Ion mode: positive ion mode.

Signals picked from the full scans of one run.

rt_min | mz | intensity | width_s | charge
0.70 | 526.868 | 1.2e2 | 3 | -
0.71 | 223.981 | 6.7e2 | 4 | -
0.71 | 640.837 | 6.0e2 | 4 | -
0.71 | 182.958 | 5.6e2 | 4 | -
0.71 | 639.838 | 4.6e2 | 5 | -
0.71 | 641.834 | 4.4e2 | 3 | -
0.71 | 111.012 | 3.8e2 | 5 | -
0.71 | 642.829 | 3.5e2 | 4 | -
0.71 | 670.789 | 2.9e2 | 3 | -
0.71 | 225.981 | 2.7e2 | 3 | -
0.71 | 384.909 | 2.6e2 | 4 | -
0.71 | 184.959 | 2.0e2 | 3 | -
0.71 | 114.993 | 1.9e2 | 4 | -
0.71 | 643.823 | 1.9e2 | 4 | -
0.71 | 128.023 | 1.6e2 | 5 | -
0.71 | 410.903 | 1.2e2 | 3 | -
0.71 | 644.812 | 1.2e2 | 3 | -
0.71 | 414.864 | 1.2e2 | 3 | -
0.71 | 610.842 | 1.1e2 | 3 | -
0.71 | 231.920 | 1.1e2 | 4 | -
0.71 | 412.903 | 1.1e2 | 4 | -
0.71 | 613.836 | 1.0e2 | 3 | -
0.71 | 269.941 | 1.0e2 | 3 | -
0.71 | 112.973 | 9.9e1 | 5 | -
0.71 | 450.877 | 8.3e1 | 4 | -
0.71 | 555.818 | 8.2e1 | 3 | -
0.71 | 701.743 | 8.0e1 | 3 | -
0.72 | 638.837 | 4.6e2 | 4 | -
0.72 | 200.968 | 4.1e2 | 5 | -
0.72 | 112.010 | 3.7e2 | 5 | -
0.72 | 671.788 | 3.2e2 | 4 | 1
0.72 | 382.911 | 3.2e2 | 4 | -
0.72 | 213.911 | 3.0e2 | 4 | -
0.72 | 669.787 | 2.8e2 | 4 | -
0.72 | 254.935 | 2.8e2 | 4 | -
0.72 | 413.861 | 2.5e2 | 5 | -
0.72 | 224.985 | 2.5e2 | 4 | -
0.72 | 140.964 | 2.5e2 | 5 | -
0.72 | 183.961 | 1.9e2 | 5 | -
0.72 | 151.038 | 1.5e2 | 5 | -
0.72 | 612.842 | 1.3e2 | 4 | -
0.72 | 299.892 | 1.1e2 | 3 | -
0.72 | 527.851 | 1.1e2 | 4 | -
0.72 | 411.902 | 8.8e1 | 4 | -
0.72 | 386.901 | 8.5e1 | 4 | -
0.72 | 444.804 | 8.5e1 | 4 | -
0.72 | 611.846 | 8.4e1 | 4 | -
0.72 | 755.798 | 8.2e1 | 4 | -
0.72 | 296.934 | 8.2e1 | 4 | -
0.73 | 110.002 | 8.2e2 | 3 | -
0.73 | 383.910 | 2.0e2 | 4 | -
0.73 | 268.938 | 1.9e2 | 5 | -
0.73 | 270.939 | 1.1e2 | 4 | -
0.73 | 214.913 | 8.7e1 | 4 | -
0.73 | 452.877 | 8.1e1 | 3 | -
0.78 | 274.865 | 4.4e2 | 3 | -
0.78 | 542.695 | 3.8e2 | 3 | -
0.78 | 526.724 | 2.8e2 | 3 | -
0.78 | 442.771 | 2.2e2 | 3 | -
0.78 | 190.912 | 1.8e2 | 3 | -
0.78 | 460.742 | 1.6e2 | 3 | -
0.78 | 528.726 | 1.3e2 | 2 | -
0.78 | 510.756 | 1.1e2 | 2 | -
0.79 | 616.634 | 2.3e2 | 2 | -
0.79 | 124.927 | 2.2e2 | 3 | -
0.79 | 618.632 | 1.4e2 | 2 | -
0.79 | 294.840 | 9.6e1 | 5 | -
0.79 | 290.834 | 2.4e3 | 2 | -
0.79 | 206.878 | 1.5e3 | 3 | -
0.79 | 122.927 | 1.1e3 | 4 | -
0.79 | 292.836 | 7.6e2 | 3 | -
0.79 | 208.881 | 4.6e2 | 3 | -
0.81 | 208.968 | 9.2e2 | 3 | -
0.81 | 112.901 | 6.5e2 | 2 | -
0.82 | 204.868 | 3.1e2 | 2 | -
0.83 | 175.118 | 2.7e2 | 3 | -
0.83 | 222.025 | 1.8e2 | 2 | -
0.84 | 185.031 | 3.9e2 | 4 | -
0.84 | 171.017 | 3.3e2 | 2 | -
0.84 | 105.116 | 1.1e2 | 3 | -
0.85 | 258.102 | 1.4e2 | 3 | -
0.85 | 305.125 | 1.1e2 | 4 | -
0.85 | 446.738 | 8.6e1 | 3 | -
0.85 | 148.059 | 5.4e2 | 6 | 1
0.85 | 130.050 | 4.7e2 | 4 | 1
0.85 | 102.060 | 1.3e2 | 4 | -
0.86 | 215.014 | 1.9e2 | 3 | -
0.86 | 104.074 | 1.7e2 | 3 | -
0.87 | 147.077 | 3.2e2 | 4 | -
0.87 | 219.022 | 2.7e2 | 4 | -
0.87 | 203.050 | 9.6e1 | 5 | -
0.89 | 455.085 | 1.5e3 | 3 | -
0.89 | 456.096 | 3.4e2 | 2 | -
0.90 | 138.054 | 4.6e2 | 3 | -
0.91 | 116.071 | 5.4e2 | 3 | -
0.91 | 491.151 | 9.1e1 | 3 | -
0.92 | 543.095 | 1.0e3 | 3 | 1
0.92 | 325.097 | 4.1e2 | 2 | -
0.92 | 277.098 | 1.8e2 | 3 | -
0.92 | 476.136 | 1.6e2 | 4 | -
0.92 | 261.029 | 1.1e2 | 2 | -
0.92 | 279.037 | 1.0e2 | 3 | -
0.93 | 348.050 | 1.2e3 | 2 | 1
0.93 | 276.110 | 4.8e2 | 3 | -
0.93 | 335.048 | 4.6e2 | 2 | -
0.93 | 127.042 | 2.1e2 | 4 | -
0.93 | 1065.217 | 1.9e2 | 3 | -
0.93 | 503.176 | 1.6e2 | 3 | -
0.93 | 123.060 | 1.6e2 | 3 | -
0.93 | 366.094 | 1.5e2 | 4 | -
0.93 | 145.052 | 1.4e2 | 3 | -
0.93 | 161.092 | 1.2e2 | 4 | -
0.93 | 706.131 | 1.1e2 | 2 | -
0.93 | 136.064 | 1.0e2 | 2 | -
0.93 | 163.060 | 9.8e1 | 2 | -
0.94 | 381.041 | 3.6e3 | 4 | -
0.94 | 382.056 | 1.3e3 | 4 | -
0.94 | 383.058 | 1.1e3 | 5 | 1
0.94 | 365.085 | 8.8e2 | 4 | -
0.94 | 723.142 | 5.3e2 | 4 | -
0.94 | 484.086 | 1.7e2 | 3 | -
0.94 | 514.101 | 9.8e1 | 3 | -
0.94 | 725.143 | 9.4e1 | 3 | -
0.94 | 307.067 | 9.4e1 | 2 | -
0.94 | 738.101 | 8.7e1 | 3 | -
0.95 | 460.175 | 4.3e2 | 4 | -
0.95 | 263.008 | 3.7e2 | 8 | -
0.95 | 229.149 | 8.7e1 | 3 | -
0.96 | 277.024 | 1.5e2 | 6 | -
0.96 | 613.118 | 8.9e1 | 4 | -
0.96 | 859.055 | 1.7e2 | 6 | -
0.96 | 797.079 | 9.3e1 | 6 | -
0.97 | 242.983 | 4.3e2 | 3 | -
0.97 | 118.089 | 3.6e2 | 4 | 1
0.97 | 280.937 | 1.1e2 | 3 | -
0.98 | 516.977 | 2.1e2 | 8 | -
1.22 | 543.096 | 8.3e1 | 5 | -
1.24 | 276.109 | 9.3e1 | 5 | -
1.32 | 118.089 | 2.8e2 | 3 | 1
1.33 | 348.050 | 1.2e3 | 2 | 1
1.33 | 146.094 | 9.5e1 | 2 | -
1.33 | 277.022 | 8.2e1 | 3 | -
1.34 | 364.048 | 9.2e1 | 4 | -
1.35 | 185.006 | 1.1e2 | 5 | -
1.43 | 133.035 | 1.2e2 | 6 | -
1.44 | 150.061 | 2.1e2 | 7 | 1
1.50 | 242.985 | 1.9e2 | 6 | 1
1.51 | 169.013 | 1.4e2 | 6 | -
1.53 | 437.952 | 1.7e2 | 6 | -
1.53 | 438.961 | 1.3e2 | 5 | -
1.54 | 393.964 | 1.9e2 | 4 | -
1.54 | 129.021 | 1.8e2 | 5 | -
1.54 | 139.005 | 1.6e2 | 7 | 1
1.54 | 438.953 | 1.4e2 | 5 | -
1.61 | 337.074 | 1.2e2 | 6 | 1
1.78 | 166.059 | 9.2e1 | 8 | 1
1.80 | 322.070 | 5.0e2 | 2 | -
1.80 | 643.126 | 4.2e2 | 4 | 1
1.80 | 322.576 | 1.4e2 | 2 | -
1.80 | 330.048 | 1.1e2 | 5 | -
1.83 | 332.122 | 1.9e2 | 3 | -
1.86 | 101.029 | 1.2e2 | 5 | -
1.87 | 182.075 | 7.6e2 | 6 | -
1.87 | 666.029 | 8.6e1 | 4 | -
1.88 | 613.116 | 6.7e2 | 3 | 1
1.88 | 307.066 | 4.8e2 | 4 | 2
1.88 | 136.077 | 3.0e2 | 5 | 1
1.88 | 183.083 | 1.6e2 | 5 | -
1.88 | 484.087 | 1.5e2 | 4 | -
1.88 | 308.072 | 1.3e2 | 3 | 2
1.88 | 147.048 | 1.2e2 | 6 | -
1.89 | 346.048 | 1.2e2 | 4 | -
1.91 | 170.044 | 8.6e1 | 5 | -
1.94 | 132.100 | 5.7e2 | 3 | -
1.95 | 348.056 | 3.8e2 | 4 | -
1.98 | 268.082 | 1.5e3 | 2 | -
1.98 | 269.102 | 4.7e2 | 4 | -
1.98 | 136.063 | 3.8e2 | 3 | -
2.04 | 132.097 | 7.0e2 | 4 | -
2.04 | 133.108 | 1.2e2 | 4 | -
2.04 | 152.057 | 1.1e2 | 4 | -
2.11 | 346.099 | 1.4e2 | 4 | -
2.12 | 334.148 | 1.3e2 | 4 | -
2.16 | 229.151 | 1.3e2 | 4 | -
2.18 | 261.138 | 1.4e2 | 4 | -
2.19 | 568.102 | 1.1e2 | 5 | -
2.22 | 150.056 | 1.1e2 | 4 | -
2.27 | 203.138 | 1.1e2 | 4 | 1
2.30 | 538.089 | 1.5e2 | 4 | -
2.38 | 217.151 | 1.0e2 | 2 | -
2.46 | 247.124 | 1.2e2 | 3 | -
2.50 | 349.977 | 2.6e2 | 3 | -
2.54 | 149.061 | 1.0e2 | 3 | -
2.55 | 120.074 | 8.7e2 | 2 | -
2.55 | 167.090 | 3.7e2 | 3 | -
2.55 | 121.086 | 2.6e2 | 4 | -
2.55 | 131.053 | 1.4e2 | 3 | -
2.55 | 103.059 | 9.9e1 | 3 | -
2.60 | 368.084 | 1.1e2 | 4 | -
2.64 | 384.100 | 2.1e2 | 3 | 1
2.66 | 203.137 | 1.2e2 | 3 | -
2.73 | 219.127 | 3.0e2 | 2 | -
2.77 | 219.046 | 1.2e2 | 4 | -
2.85 | 203.137 | 2.2e2 | 3 | -
2.85 | 233.143 | 1.7e2 | 2 | -
2.85 | 219.049 | 1.4e2 | 5 | -
2.88 | 158.963 | 9.4e1 | 40 | -
2.89 | 231.165 | 8.6e1 | 2 | -
2.92 | 474.146 | 7.8e2 | 3 | 1
2.93 | 319.124 | 9.6e1 | 3 | -
2.93 | 243.127 | 8.4e1 | 3 | -
3.04 | 298.086 | 3.3e2 | 4 | -
3.04 | 501.096 | 3.7e2 | 3 | -
3.09 | 231.165 | 1.4e2 | 3 | -
3.09 | 235.139 | 2.7e2 | 2 | -
3.13 | 229.151 | 1.3e2 | 6 | -
3.14 | 448.167 | 9.7e2 | 3 | 1
3.20 | 205.091 | 6.4e2 | 3 | -
3.20 | 189.069 | 2.7e2 | 2 | -
3.20 | 206.099 | 1.2e2 | 3 | -
3.21 | 593.159 | 1.2e2 | 2 | -
3.23 | 307.158 | 1.7e2 | 4 | -
3.26 | 561.207 | 3.3e2 | 3 | 1
3.31 | 359.212 | 1.4e2 | 3 | -
3.34 | 757.164 | 9.3e1 | 4 | 1
3.37 | 730.119 | 8.4e1 | 3 | -
3.46 | 787.171 | 1.4e2 | 3 | -
3.49 | 158.963 | 8.6e1 | 29 | -
3.51 | 611.121 | 1.5e2 | 3 | -
3.55 | 347.118 | 9.7e1 | 3 | -
3.58 | 295.120 | 8.6e1 | 3 | -
3.60 | 582.115 | 2.7e3 | 3 | 1
3.60 | 1161.186 | 3.1e2 | 3 | -
3.60 | 579.089 | 1.1e2 | 4 | -
3.60 | 693.030 | 9.4e1 | 4 | -
3.60 | 608.066 | 9.3e1 | 3 | 2
3.60 | 1214.104 | 8.2e1 | 3 | -
3.61 | 580.105 | 1.9e2 | 3 | -
3.61 | 563.104 | 1.6e2 | 4 | 1
3.61 | 436.153 | 8.5e1 | 7 | 1
3.64 | 177.053 | 1.9e2 | 3 | -
3.66 | 449.085 | 1.4e2 | 4 | -
3.67 | 467.091 | 1.4e2 | 3 | -
3.70 | 655.139 | 3.3e2 | 3 | 1
3.70 | 493.109 | 9.7e1 | 3 | -
3.70 | 401.144 | 9.1e1 | 3 | -
3.71 | 743.152 | 8.2e1 | 3 | -
3.78 | 595.121 | 2.2e2 | 4 | -
3.78 | 265.147 | 1.4e2 | 3 | -
3.79 | 582.841 | 1.4e2 | 6 | -
3.80 | 581.080 | 7.2e3 | 5 | -
3.80 | 582.115 | 4.6e3 | 7 | 1
3.80 | 1161.194 | 4.3e2 | 6 | 1
3.80 | 1741.276 | 4.0e2 | 3 | 1
3.80 | 563.099 | 2.7e2 | 7 | 1
3.80 | 1214.108 | 1.4e2 | 6 | -
3.80 | 608.073 | 9.9e1 | 5 | -
3.81 | 579.096 | 2.1e2 | 6 | -
3.81 | 582.642 | 1.3e2 | 5 | -
3.81 | 580.108 | 2.5e2 | 9 | -
3.84 | 583.827 | 1.0e2 | 5 | -
3.86 | 613.100 | 2.1e2 | 7 | -
3.86 | 245.180 | 2.9e2 | 3 | -
3.86 | 634.018 | 8.0e1 | 7 | -
3.87 | 422.138 | 1.3e2 | 3 | -
3.88 | 1145.199 | 1.6e2 | 3 | -
3.89 | 566.120 | 2.2e3 | 3 | 1
3.90 | 233.079 | 1.5e2 | 2 | -
3.92 | 612.124 | 4.8e3 | 4 | 1
3.92 | 449.082 | 4.0e2 | 3 | 1
3.92 | 643.107 | 1.9e2 | 4 | -
3.92 | 665.033 | 1.5e2 | 3 | 1
3.92 | 1274.112 | 1.4e2 | 4 | -
3.92 | 209.150 | 1.1e2 | 3 | -
3.92 | 1832.299 | 1.0e2 | 2 | -
3.93 | 664.032 | 1.6e2 | 4 | -
3.93 | 609.103 | 1.5e2 | 3 | -
3.93 | 612.878 | 1.4e2 | 3 | -
3.93 | 633.104 | 9.8e1 | 5 | -
3.94 | 664.023 | 1.7e2 | 4 | -
3.95 | 515.106 | 1.4e2 | 3 | -
3.96 | 757.155 | 9.5e1 | 4 | -
3.97 | 727.156 | 2.2e2 | 3 | 1
3.98 | 565.117 | 1.2e3 | 3 | 1
3.98 | 422.133 | 1.6e2 | 3 | 1
3.98 | 291.164 | 1.1e2 | 2 | -
4.00 | 595.125 | 2.6e2 | 4 | 1
4.01 | 337.040 | 3.4e2 | 5 | -
4.03 | 652.761 | 1.5e2 | 3 | 2
4.05 | 1183.121 | 1.2e2 | 3 | -
4.06 | 565.082 | 6.8e3 | 3 | -
4.06 | 566.117 | 4.8e3 | 5 | 1
4.06 | 547.108 | 4.6e2 | 4 | 1
4.06 | 1129.206 | 3.7e2 | 3 | 1
4.06 | 245.179 | 3.0e2 | 4 | -
4.06 | 1693.292 | 2.7e2 | 3 | 1
4.06 | 567.308 | 1.6e2 | 5 | -
4.07 | 956.051 | 1.3e2 | 5 | 1
4.08 | 340.054 | 1.1e3 | 4 | -
4.08 | 341.067 | 3.0e2 | 3 | -
4.08 | 1068.019 | 1.4e2 | 2 | 1
4.08 | 727.160 | 1.2e2 | 2 | -
4.08 | 1294.082 | 1.0e2 | 4 | 1
4.09 | 341.064 | 2.4e2 | 3 | -
4.09 | 729.996 | 1.7e2 | 3 | 1
4.09 | 787.166 | 8.4e1 | 3 | -
4.12 | 450.084 | 9.1e2 | 3 | 1
4.12 | 448.076 | 1.3e2 | 2 | -
4.12 | 431.074 | 1.0e2 | 4 | -
4.14 | 773.134 | 2.4e2 | 3 | -
4.15 | 587.097 | 9.3e1 | 6 | -
4.15 | 1130.220 | 8.8e1 | 3 | -
4.16 | 565.094 | 6.2e3 | 2 | -
4.16 | 547.107 | 3.5e2 | 4 | -
4.16 | 568.121 | 2.0e2 | 2 | -
4.16 | 1183.123 | 9.8e1 | 3 | -
4.25 | 236.170 | 5.7e2 | 4 | -
4.25 | 237.185 | 1.2e2 | 3 | -
4.29 | 596.130 | 4.5e3 | 3 | 1
4.29 | 433.088 | 4.7e2 | 3 | 1
4.29 | 648.030 | 2.0e2 | 4 | -
4.29 | 649.037 | 1.7e2 | 4 | 1
4.29 | 1242.123 | 1.6e2 | 2 | 1
4.29 | 617.106 | 1.2e2 | 3 | -
4.29 | 599.116 | 9.1e1 | 5 | -
4.31 | 287.045 | 1.1e2 | 3 | -
4.34 | 480.192 | 9.3e2 | 3 | 1
4.35 | 579.132 | 4.0e2 | 2 | 1
4.35 | 741.147 | 8.1e1 | 3 | -
4.38 | 756.134 | 1.3e2 | 4 | -
4.39 | 758.141 | 5.8e3 | 3 | 1
4.39 | 565.119 | 3.4e2 | 3 | 1
4.39 | 1514.255 | 1.4e2 | 2 | -
4.39 | 755.118 | 1.1e2 | 4 | -
4.39 | 811.051 | 1.0e2 | 3 | -
4.39 | 779.128 | 8.2e1 | 3 | -
4.41 | 655.141 | 1.9e2 | 3 | -
4.41 | 1544.264 | 9.8e1 | 3 | -
4.42 | 626.138 | 4.1e3 | 3 | 1
4.42 | 482.208 | 6.6e2 | 3 | 1
4.42 | 463.094 | 1.8e2 | 3 | 1
4.42 | 819.134 | 1.3e2 | 3 | 1
4.42 | 678.036 | 1.2e2 | 4 | -
4.43 | 787.143 | 7.9e3 | 4 | 1
4.43 | 679.047 | 9.4e1 | 4 | -
4.45 | 535.110 | 8.8e2 | 4 | 1
4.46 | 480.194 | 7.4e2 | 3 | 1
4.46 | 481.194 | 2.1e2 | 4 | -
4.50 | 771.154 | 1.2e2 | 2 | -
4.51 | 801.161 | 1.1e2 | 3 | -
4.52 | 567.132 | 1.0e2 | 2 | -
4.52 | 683.095 | 1.8e3 | 3 | 1
4.52 | 653.091 | 1.4e2 | 3 | 1
4.53 | 596.127 | 1.1e2 | 5 | 1
4.53 | 715.085 | 8.9e1 | 3 | -
4.55 | 279.162 | 1.5e2 | 3 | -
4.56 | 433.089 | 7.4e2 | 3 | -
4.57 | 757.139 | 3.3e2 | 4 | 1
4.58 | 788.162 | 1.1e2 | 4 | -
4.59 | 787.145 | 2.8e2 | 3 | -
4.59 | 579.132 | 2.3e2 | 4 | 1
4.62 | 347.152 | 1.2e2 | 2 | -
4.62 | 581.104 | 8.5e1 | 3 | -
4.63 | 339.054 | 7.3e2 | 3 | -
4.64 | 595.118 | 1.4e2 | 4 | -
4.65 | 503.161 | 7.3e2 | 3 | 1
4.65 | 311.114 | 2.2e2 | 3 | -
4.65 | 669.119 | 2.1e2 | 3 | 1
4.65 | 341.123 | 2.1e2 | 3 | -
4.65 | 323.116 | 1.6e2 | 3 | -
4.65 | 538.193 | 1.4e2 | 3 | -
4.65 | 520.165 | 9.1e1 | 4 | -
4.66 | 757.139 | 1.3e3 | 3 | 1
4.66 | 593.108 | 1.9e2 | 3 | -
4.68 | 787.144 | 3.4e2 | 3 | 1
4.68 | 609.141 | 8.3e1 | 3 | -
4.68 | 147.045 | 3.7e2 | 3 | 1
4.68 | 165.055 | 1.1e2 | 3 | -
4.71 | 463.095 | 5.8e2 | 3 | 1
4.73 | 449.081 | 8.5e2 | 3 | 1
4.74 | 339.058 | 3.8e2 | 4 | -
4.75 | 655.140 | 3.3e2 | 3 | 1
4.75 | 331.069 | 1.1e2 | 4 | 1
4.75 | 271.054 | 1.0e2 | 4 | -
4.76 | 479.089 | 2.0e2 | 3 | 1
4.77 | 321.047 | 1.8e2 | 3 | -
4.80 | 577.119 | 9.1e1 | 10 | 1
4.84 | 147.045 | 1.6e2 | 4 | -
4.85 | 801.159 | 6.3e3 | 3 | 1
4.85 | 741.145 | 5.8e3 | 4 | 1
4.85 | 1293.241 | 3.3e2 | 2 | 1
4.85 | 1294.232 | 2.5e2 | 4 | 1
4.86 | 493.088 | 4.4e3 | 2 | -
4.86 | 331.050 | 3.1e3 | 3 | -
4.86 | 494.098 | 1.8e3 | 3 | -
4.86 | 332.066 | 1.2e3 | 4 | -
4.86 | 495.112 | 5.3e2 | 4 | 1
4.86 | 1263.232 | 5.1e2 | 4 | -
4.86 | 1234.221 | 1.7e2 | 2 | 1
4.87 | 333.077 | 3.1e2 | 4 | -
